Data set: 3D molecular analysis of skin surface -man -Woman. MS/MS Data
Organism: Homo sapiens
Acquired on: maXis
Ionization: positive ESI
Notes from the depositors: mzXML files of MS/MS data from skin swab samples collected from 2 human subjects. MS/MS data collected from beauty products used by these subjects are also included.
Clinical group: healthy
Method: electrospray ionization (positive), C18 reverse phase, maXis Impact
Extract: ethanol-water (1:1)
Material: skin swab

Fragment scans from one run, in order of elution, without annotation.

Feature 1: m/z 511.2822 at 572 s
s (50-100%):
142.9372; 511.2819
m (15-50%):
123.0768; 134.1042; 144.9336; 225.1349; 288.0296; 306.9075; 508.4585; 509.3700

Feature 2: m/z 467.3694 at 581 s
s (50-100%):
467.3682
m (15-50%):
132.1073; 270.9831; 283.7944; 286.3584; 342.7091; 464.3102; 465.3673
w (0-15%):
209.1517; 247.1268

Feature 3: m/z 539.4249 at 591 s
s (50-100%):
539.4232
m (15-50%):
536.3603; 536.8628; 537.3734; 537.8695
w (0-15%):
200.9407; 506.3760; 532.8240; 536.7133; 537.5712

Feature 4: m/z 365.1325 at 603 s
s (50-100%):
365.1338
m (15-50%):
158.9606; 171.1116; 196.0305; 220.9266; 226.9379; 226.9601; 240.2348; 243.0943; 254.0763

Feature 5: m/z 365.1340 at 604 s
s (50-100%):
365.1358
m (15-50%):
131.8736; 158.9605; 226.9523; 236.1495; 285.2773; 297.3396; 328.1029; 328.9290; 338.7841

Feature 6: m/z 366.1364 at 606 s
s (50-100%):
307.0130; 312.2558; 318.9029; 345.2402; 351.0744; 363.2740; 363.9976
m (15-50%):
213.9215; 361.4048; 363.7470

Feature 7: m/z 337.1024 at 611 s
s (50-100%):
337.1049
m (15-50%):
211.0638; 218.8637; 259.8159; 283.2539; 288.9095; 311.9078; 322.8927
w (0-15%):
299.9468; 318.8852

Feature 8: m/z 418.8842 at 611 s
s (50-100%):
214.9212; 229.1190; 350.8776; 362.0485
m (15-50%):
211.8684; 232.9307; 275.1626; 288.9243; 399.3533; 406.2077

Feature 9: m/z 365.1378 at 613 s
s (50-100%):
365.1368
m (15-50%):
186.9152; 214.1778; 214.9008; 217.2384; 226.9509; 264.8221; 321.2103; 322.2421; 363.2121
